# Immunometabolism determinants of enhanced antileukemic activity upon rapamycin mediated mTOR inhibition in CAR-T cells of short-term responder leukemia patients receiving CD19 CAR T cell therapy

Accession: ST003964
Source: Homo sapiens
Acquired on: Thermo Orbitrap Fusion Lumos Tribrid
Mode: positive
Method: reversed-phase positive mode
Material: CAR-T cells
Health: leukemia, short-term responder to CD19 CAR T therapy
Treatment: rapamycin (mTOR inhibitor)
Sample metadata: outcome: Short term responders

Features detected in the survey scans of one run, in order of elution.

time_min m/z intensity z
14.94 445.2416 4.3e5 -
14.94 281.0513 4.1e5 -
14.94 302.1600 3.5e5 -
14.95 732.5474 1.2e6 1
14.95 477.3562 5.4e5 -
14.95 773.5529 4.9e5 -
14.95 515.2833 4.5e5 -
14.95 416.3372 4.4e5 -
14.95 363.2893 4.0e5 -
14.95 353.3051 3.1e5 -
14.96 782.5686 1.9e6 -
14.96 796.5468 1.0e6 -
14.96 806.5685 5.7e5 -
14.96 744.5908 5.7e5 -
14.96 522.2910 4.4e5 -
14.96 180.1019 4.4e5 -
14.96 475.3402 4.4e5 -
14.96 379.2836 3.5e5 -
14.97 679.4482 1.6e6 -
14.97 706.4527 7.5e5 -
14.97 471.2201 7.0e5 -
14.97 453.3576 7.0e5 -
14.97 435.3469 6.2e5 -
14.97 423.2367 5.7e5 -
14.97 386.2536 5.1e5 -
14.97 379.2122 4.6e5 -
14.97 555.2779 4.6e5 -
14.97 520.3118 4.6e5 -
14.97 367.2837 3.5e5 -
14.98 534.3276 7.3e5 -
14.98 696.4747 6.1e5 -
14.98 407.3155 5.9e5 -
14.98 452.2858 4.4e5 -
14.99 477.2304 5.0e5 -
14.99 488.3943 4.6e5 -
14.99 502.3738 4.5e5 -
15.00 822.5639 1.8e6 -
15.00 470.3840 7.2e5 -
15.00 363.3258 5.0e5 -
15.00 686.4411 4.5e5 -
15.00 155.0703 4.4e5 -
15.00 366.2120 4.1e5 -
15.01 421.3308 7.2e5 -
15.01 243.1228 6.5e5 -
15.01 407.2429 4.8e5 -
15.01 111.0440 4.4e5 -
15.02 214.2530 5.5e5 -
15.02 496.3120 4.5e5 -
15.02 469.2416 4.2e5 -
15.02 463.3413 3.9e5 -
15.02 107.0855 3.6e5 -
15.03 824.5783 1.3e6 -
15.03 419.3145 8.7e5 -
15.03 343.2113 5.4e5 -
15.03 570.4360 4.5e5 -
15.03 437.2153 4.4e5 -
15.03 485.2364 4.2e5 -
15.04 397.3313 1.6e6 -
15.04 414.3579 1.0e6 -
15.04 442.3892 9.1e5 -
15.04 221.1174 5.6e5 -
15.04 411.2377 5.4e5 -
15.04 371.2055 5.3e5 -
15.04 267.1211 5.3e5 -
15.04 307.1530 4.9e5 -
15.04 445.2415 4.4e5 -
15.04 427.1941 3.6e5 -
15.05 239.1490 5.9e5 -
15.05 453.2477 5.8e5 -
15.05 444.2957 4.3e5 -
15.05 402.2850 3.6e5 -
15.05 281.2111 3.4e5 -
15.06 532.3118 4.3e5 -
15.07 485.2899 1.6e6 -
15.07 502.3165 1.1e6 -
15.07 453.2098 5.3e5 -
15.07 363.2193 5.1e5 -
15.07 522.2912 5.1e5 -
15.07 460.2544 4.6e5 -
15.07 800.5786 2.1e6 -
15.07 105.9536 7.9e5 -
15.07 256.1544 6.5e5 -
15.07 443.2633 6.4e5 -
15.07 337.2025 6.1e5 -
15.07 541.2992 5.2e5 -
15.07 229.1434 4.1e5 -
15.09 649.4015 1.2e6 -
15.09 772.5491 9.4e5 -
15.09 504.3173 6.3e5 -
15.09 323.2946 6.1e5 -
15.09 277.1796 4.9e5 -
15.09 407.2442 4.9e5 -
15.09 491.3723 4.2e5 -
15.10 528.4261 5.8e5 -
15.10 179.1431 5.5e5 -
15.10 430.2436 4.9e5 -
15.10 325.2739 4.8e5 -
15.10 575.3036 4.2e5 -
15.10 118.0862 4.1e5 -
15.11 251.0468 1.0e6 -
